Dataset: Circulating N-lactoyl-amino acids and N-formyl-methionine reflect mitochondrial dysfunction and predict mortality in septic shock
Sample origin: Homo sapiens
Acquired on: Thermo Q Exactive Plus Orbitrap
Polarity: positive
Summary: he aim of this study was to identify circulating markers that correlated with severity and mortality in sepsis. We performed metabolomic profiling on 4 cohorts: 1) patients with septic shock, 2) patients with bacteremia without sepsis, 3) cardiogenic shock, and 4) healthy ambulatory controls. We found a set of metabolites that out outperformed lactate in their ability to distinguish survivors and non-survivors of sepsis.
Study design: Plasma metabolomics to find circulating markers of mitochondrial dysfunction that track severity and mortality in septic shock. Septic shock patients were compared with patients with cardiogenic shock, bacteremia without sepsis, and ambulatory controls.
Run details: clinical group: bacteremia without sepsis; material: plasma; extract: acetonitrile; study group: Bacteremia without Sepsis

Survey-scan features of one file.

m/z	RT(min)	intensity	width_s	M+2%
786.599	4.16	1.1e5	8	-
129.066	4.18	2.7e5	33	-
337.142	4.18	2.5e5	16	-
120.126	4.18	2.0e5	3	-
646.415	4.18	1.9e5	12	-
291.031	4.18	1.6e5	9	-
440.116	4.18	1.1e5	6	-
246.108	4.20	1.4e6	6	-
256.118	4.20	1.3e6	7	-
114.066	4.20	1.2e6	31	-
203.053	4.20	8.9e5	19	-
173.092	4.20	4.4e5	6	-
154.061	4.20	4.3e5	5	-
256.097	4.20	3.7e5	6	-
159.076	4.20	2.9e5	7	-
446.259	4.20	2.5e5	5	-
141.066	4.20	2.2e5	7	-
397.111	4.20	2.1e5	10	-
268.090	4.20	1.7e5	5	-
241.105	4.20	1.7e5	3	-
260.075	4.20	1.6e5	5	-
135.003	4.20	1.5e5	10	-
263.110	4.20	1.2e5	5	-
204.042	4.20	1.2e5	6	-
138.013	4.20	1.2e5	7	-
408.179	4.20	1.2e5	8	-
168.065	4.20	1.2e5	5	-
112.051	4.20	1.1e5	10	-
166.156	4.20	9.4e4	7	-
132.096	4.22	1.3e6	5	-
390.121	4.22	1.3e6	6	-
220.064	4.22	8.4e5	8	-
402.233	4.22	4.1e5	3	-
326.146	4.22	2.6e5	8	-
132.085	4.22	2.5e5	5	-
182.081	4.22	2.4e5	10	-
223.021	4.22	2.2e5	6	-
412.208	4.22	1.9e5	6	-
304.161	4.22	1.6e5	5	-
226.082	4.22	1.4e5	8	-
351.158	4.22	1.1e5	5	-
226.024	4.22	1.0e5	7	-
124.039	4.22	9.2e4	26	-
126.066	4.22	6.9e4	19	-
113.071	4.22	6.6e4	24	-
173.129	4.24	2.4e5	7	-
235.019	4.24	1.7e5	5	-
197.053	4.24	9.9e4	5	-
268.009	4.24	9.5e4	5	-
442.204	4.24	8.9e4	6	-
128.046	4.24	6.7e4	9	-
176.066	4.25	1.1e6	6	-
188.092	4.25	6.0e5	5	-
358.207	4.25	4.2e5	5	-
87.093	4.25	3.4e5	5	-
364.130	4.25	3.3e5	6	-
274.165	4.25	2.4e5	6	-
80.948	4.25	2.0e5	21	-
170.081	4.25	1.6e5	8	-
363.126	4.25	1.5e5	7	-
160.097	4.25	1.5e5	6	-
204.171	4.25	1.5e5	5	-
117.114	4.25	9.8e4	9	-
75.031	4.25	9.6e4	6	-
161.092	4.25	9.4e4	5	-
179.029	4.25	9.2e4	6	-
153.090	4.25	8.9e4	8	-
70.065	4.25	8.8e4	14	-
131.278	4.25	6.9e4	12	-
422.195	4.25	5.5e4	11	-
273.048	4.27	9.6e5	6	-
370.207	4.27	8.2e5	6	-
314.181	4.27	4.5e5	4	-
150.077	4.27	4.1e5	7	-
366.187	4.27	3.3e5	5	-
184.064	4.27	2.5e5	5	-
176.139	4.27	1.7e5	18	-
206.045	4.27	1.5e5	8	-
369.144	4.27	1.0e5	5	-
404.191	4.27	1.0e5	5	-
242.051	4.27	8.8e4	4	-
620.400	4.27	7.7e4	7	-
395.195	4.27	6.7e4	11	-
386.112	4.27	6.5e4	8	-
89.035	4.27	6.2e4	20	-
176.029	4.29	6.3e5	5	-
137.069	4.29	6.3e5	10	-
277.068	4.29	5.3e5	6	-
132.066	4.29	3.1e5	6	-
90.055	4.29	2.6e5	6	-
371.032	4.29	1.8e5	7	-
97.076	4.29	1.7e5	11	-
224.064	4.29	1.5e5	5	-
188.176	4.29	1.2e5	24	-
297.165	4.29	1.0e5	6	-
286.114	4.29	1.0e5	9	-
142.061	4.29	5.6e4	10	-
144.102	4.31	1.4e6	6	-
283.033	4.31	9.7e5	8	7
187.058	4.31	7.4e5	7	-
192.102	4.31	2.4e5	6	-
174.112	4.31	2.0e5	7	-
511.128	4.31	1.9e5	6	-
268.056	4.31	1.2e5	6	-
155.045	4.31	1.1e5	6	-
127.050	4.31	1.1e5	6	-
239.112	4.31	1.1e5	5	-
256.139	4.31	9.9e4	6	-
225.085	4.31	8.2e4	6	-
163.060	4.31	6.1e4	5	-
245.077	4.33	8.2e5	7	-
289.041	4.33	7.7e5	7	-
270.155	4.33	6.0e5	5	-
253.128	4.33	5.8e5	5	-
263.139	4.33	5.7e5	6	-
533.110	4.33	3.9e5	6	-
275.110	4.33	2.3e5	5	-
209.056	4.33	2.2e5	7	-
555.092	4.33	1.6e5	5	-
203.089	4.33	1.6e5	6	-
255.134	4.33	1.5e5	5	-
305.014	4.33	1.4e5	7	-
147.047	4.33	1.3e5	6	-
277.105	4.33	1.1e5	5	-
301.089	4.33	9.8e4	8	-
200.997	4.33	8.9e4	24	-
288.087	4.33	7.5e4	25	-
179.045	4.33	7.3e4	6	-
71.060	4.33	6.7e4	7	-
413.079	4.33	6.3e4	6	-
276.181	4.35	1.2e6	5	-
122.081	4.35	1.1e6	11	-
168.077	4.35	6.5e5	11	-
96.081	4.35	6.0e5	7	-
473.064	4.35	4.0e5	6	-
215.064	4.35	3.7e5	6	-
200.139	4.35	3.3e5	5	-
203.116	4.35	2.3e5	10	-
546.254	4.35	2.0e5	6	-
164.068	4.35	1.9e5	5	-
495.046	4.35	1.7e5	6	-
354.122	4.35	1.6e5	10	-
266.046	4.35	1.5e5	5	-
551.210	4.35	1.0e5	10	-
239.089	4.35	9.9e4	5	-
158.129	4.35	9.1e4	10	-
164.074	4.35	9.0e4	6	-
606.349	4.35	8.0e4	8	-
162.022	4.35	7.9e4	5	-
231.038	4.35	7.7e4	5	-
558.290	4.35	7.4e4	10	-
604.332	4.35	6.6e4	8	-
436.254	4.35	5.9e4	11	-
258.074	4.37	9.4e5	5	-
244.064	4.37	6.6e5	5	-
188.128	4.37	2.8e5	14	-
278.171	4.37	2.4e5	5	-
199.001	4.37	2.2e5	24	-
224.100	4.37	2.2e5	10	-
304.161	4.37	1.9e5	6	-
264.082	4.37	1.6e5	4	-
618.385	4.37	1.3e5	7	-
422.111	4.37	1.3e5	6	-
381.106	4.37	1.2e5	5	-
190.077	4.37	1.1e5	8	-
286.107	4.37	9.5e4	5	-
253.101	4.37	9.4e4	6	-
159.113	4.37	8.6e4	15	-
288.180	4.37	7.5e4	14	-
181.073	4.37	7.0e4	12	-
182.079	4.39	9.7e5	6	-
209.102	4.39	5.3e5	5	-
268.090	4.39	3.9e5	7	-
231.084	4.39	3.6e5	5	-
184.097	4.39	2.7e5	7	-
144.065	4.39	2.4e5	5	-
223.169	4.39	2.2e5	11	-
293.063	4.39	1.8e5	6	-
413.017	4.39	1.6e5	7	-
637.356	4.39	1.3e5	6	-
135.044	4.39	1.3e5	6	-
632.400	4.39	1.2e5	7	-
284.064	4.39	1.0e5	7	-
134.118	4.39	8.8e4	21	-
615.374	4.39	7.3e4	5	-
180.087	4.39	6.0e4	17	-
291.191	4.41	6.4e5	5	-
305.086	4.41	4.6e5	5	-
240.084	4.41	4.4e5	10	-
243.074	4.41	4.2e5	6	-
327.068	4.41	3.5e5	5	-
220.108	4.41	3.1e5	18	-
243.134	4.41	3.0e5	11	-
200.092	4.41	2.1e5	11	-
228.994	4.41	2.0e5	10	-
218.102	4.41	1.6e5	5	-
349.197	4.41	1.5e5	8	-
436.181	4.41	1.3e5	5	-
129.055	4.41	1.2e5	6	-
439.194	4.41	8.4e4	10	-
